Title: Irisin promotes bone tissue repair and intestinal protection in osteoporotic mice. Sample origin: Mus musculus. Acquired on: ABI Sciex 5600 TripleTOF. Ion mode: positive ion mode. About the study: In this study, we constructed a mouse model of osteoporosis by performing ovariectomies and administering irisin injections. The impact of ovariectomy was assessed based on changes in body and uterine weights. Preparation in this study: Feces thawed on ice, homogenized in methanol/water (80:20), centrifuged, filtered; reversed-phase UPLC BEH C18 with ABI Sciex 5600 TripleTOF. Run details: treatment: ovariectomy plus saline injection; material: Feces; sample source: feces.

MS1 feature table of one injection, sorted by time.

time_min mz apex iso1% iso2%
11.81 84.0814 8.2e7 - -
11.84 124.0872 6.4e7 7 -
11.85 98.0969 1.4e8 - -
11.86 100.1124 5.7e8 - -
11.86 99.0922 5.2e7 2 -
11.86 126.1279 1.9e7 - -
11.86 140.1435 1.8e7 - -
11.86 130.1591 1.4e7 - -
11.86 86.0970 1.1e7 - -
11.87 142.1591 1.8e8 - -
11.90 84.0813 8.3e7 - -
11.90 124.0871 6.1e7 6 -
11.96 142.1591 1.7e8 - -
11.98 84.0813 8.4e7 - -
11.98 111.0920 1.2e7 - -
12.04 142.1591 1.7e8 - -
12.06 84.0814 7.9e7 - -
12.07 140.1435 1.8e7 - -
12.09 124.0872 5.1e7 6 -
12.12 86.0970 1.1e7 - -
12.13 100.1124 5.7e8 - -
12.13 142.1591 1.7e8 - -
12.14 98.0969 1.4e8 - -
12.14 141.1387 1.0e7 - -
12.14 156.1748 7.7e6 - -
12.19 124.0872 3.9e7 7 -
12.20 84.0813 8.6e7 6 -
12.20 86.0970 1.1e7 - -
12.24 124.0871 4.1e7 - -
12.26 100.1124 5.7e8 - -
12.26 142.1591 1.7e8 - -
12.27 84.0813 8.5e7 - -
12.27 99.0922 5.2e7 - -
12.27 102.1280 1.6e7 7 -
12.30 100.1124 5.6e8 - -
12.30 126.1279 1.8e7 - -
12.30 140.1435 1.8e7 - -
12.30 86.0970 1.2e7 - -
12.31 143.1625 1.6e7 - -
12.37 124.0871 4.1e7 6 -
12.40 99.0922 5.3e7 2 -
12.41 84.0813 8.4e7 - -
12.43 100.1124 5.6e8 - -
12.43 84.0814 8.5e7 - -
12.43 153.1387 7.5e7 - -
12.43 140.1435 1.8e7 - -
12.43 111.0920 1.3e7 - -
12.46 124.0872 3.7e7 - -
12.48 98.0970 1.4e8 - -
12.48 126.1279 1.9e7 - -
12.48 140.1435 1.8e7 - -
12.50 124.0871 4.1e7 - -
12.53 98.0969 1.5e8 - -
12.53 112.1123 2.5e7 - -
12.55 140.1435 1.9e7 - -
12.56 100.1124 5.9e8 - -
12.56 128.1435 2.3e8 9 -
12.56 142.1591 1.8e8 9 -
12.56 98.0969 1.6e8 7 1
12.58 124.0871 7.3e7 - -
12.62 142.1592 1.8e8 - -
12.62 114.1280 4.2e7 - -
12.62 102.1280 1.8e7 - -
12.62 84.0450 1.3e7 - -
12.63 101.1158 4.2e7 - -
12.63 86.0970 1.2e7 - -
12.64 111.0919 1.3e7 - -
12.65 162.0762 1.9e7 - -
12.66 100.1124 6.2e8 - -
12.66 184.9859 4.1e8 - -
12.66 186.9812 1.6e8 - -
12.66 139.9881 1.3e8 - -
12.66 140.9959 5.8e7 - -
12.66 91.5052 1.9e7 - -
12.66 122.0814 1.7e7 - -
12.66 126.0776 8.5e6 - -
12.66 144.9823 7.7e6 - -
12.68 111.0205 5.0e8 - -
12.68 102.0342 2.6e8 - -
12.68 167.0131 1.1e8 5 -
12.68 90.5264 1.0e8 - -
12.68 81.5212 1.0e8 - -
12.68 111.5194 8.4e7 - -
12.68 89.5073 8.1e7 - -
12.68 99.5127 6.6e7 - -
12.68 125.9865 5.6e7 2 -
12.68 113.0169 2.7e7 - -
12.68 100.5103 2.4e7 - -
12.68 102.5359 2.1e7 - -
12.68 758.5694 1.4e7 46 -
12.68 271.9168 1.3e7 - -
12.68 181.9886 1.2e7 - -
12.68 94.0456 1.0e7 - -
12.68 192.1385 1.0e7 - -
12.68 139.0180 1.0e7 - -
12.68 782.5693 9.1e6 43 -
12.68 235.0005 8.3e6 - -
12.68 91.0280 7.4e6 - -
12.68 760.5840 6.9e6 38 10
12.69 182.9855 1.3e8 5 -
12.69 141.9589 3.5e7 3 -
12.69 156.9909 2.5e7 3 34
12.69 109.5220 2.4e7 - -
12.69 98.0141 1.6e7 - -
12.69 97.9919 1.3e7 - -
12.69 89.0089 9.9e6 - -
12.69 115.9644 9.7e6 - -
12.69 180.9902 7.7e6 - -
12.69 90.0090 7.1e6 - -
12.70 110.0204 3.4e8 0 58
12.70 89.5073 1.3e8 - -
12.70 110.5219 2.5e7 - -
12.70 109.0228 2.0e7 8 14
12.70 223.9888 1.7e7 - -
12.70 88.5096 6.9e6 - -
12.71 113.9640 3.2e7 - -
12.71 195.9939 8.3e6 - -
12.73 98.5126 1.5e8 - -
12.73 90.5264 4.3e7 - -
12.76 98.5125 1.8e8 0 -
12.77 97.5149 1.2e7 - -
12.79 154.9905 9.4e7 4 -
12.79 113.9640 4.8e7 - -
12.79 99.0140 1.1e7 - -
12.79 173.0304 7.8e6 - -
12.82 172.9568 3.1e7 3 28
12.84 282.9109 8.9e6 12 7
12.86 81.5212 2.3e7 - -
12.87 90.5264 3.7e7 - -
12.90 169.9777 1.0e7 4 5
12.92 113.9639 4.3e7 - -
12.95 190.9797 7.3e6 - -
12.97 145.0355 3.3e7 - -
12.97 199.9883 1.8e7 - -
12.97 143.0398 1.3e7 - -
12.99 89.5073 5.3e7 - -
13.00 171.9933 3.1e7 - -
13.03 90.5264 3.8e7 - -
13.08 99.0809 3.9e7 - -
13.13 113.9640 4.5e7 3 -
13.19 90.5264 3.3e7 - -
13.27 99.0808 6.9e7 - -
13.29 81.0705 2.6e7 - -
13.32 99.0808 7.5e7 - -
13.37 81.0706 3.0e7 - -
13.55 99.0808 1.0e8 - -
13.56 81.0705 3.6e7 - -
13.58 98.5126 3.7e7 - -
13.58 113.9640 2.9e7 - -
13.60 141.9589 2.4e7 - -
13.65 99.0809 1.1e8 - -
13.73 90.5264 2.5e7 - -
13.77 81.0705 3.8e7 - -
13.80 90.5264 2.6e7 - -
13.82 99.0809 1.1e8 - -
13.85 81.0705 4.0e7 - -
14.17 99.0809 1.1e8 - -
14.17 141.9588 1.4e7 - -
14.26 81.0705 3.8e7 - -
14.27 90.5264 2.8e7 - -
14.33 90.5264 2.9e7 - -
14.33 141.9588 1.4e7 - -
14.40 141.9588 1.3e7 - -
14.48 99.0808 1.1e8 - -
14.48 141.9588 1.2e7 - -
14.55 99.0809 1.1e8 - -
14.55 81.0705 3.9e7 - -
14.56 141.9588 1.3e7 - -
14.68 81.0705 3.9e7 - -
14.76 141.9588 1.2e7 - -
14.77 81.0705 3.7e7 - -
14.81 141.9588 1.2e7 - -
14.82 99.0809 1.1e8 - -
14.89 81.0705 3.7e7 - -
14.89 141.9588 1.2e7 - -
14.92 81.0705 3.9e7 - -
14.97 81.0705 3.6e7 - -
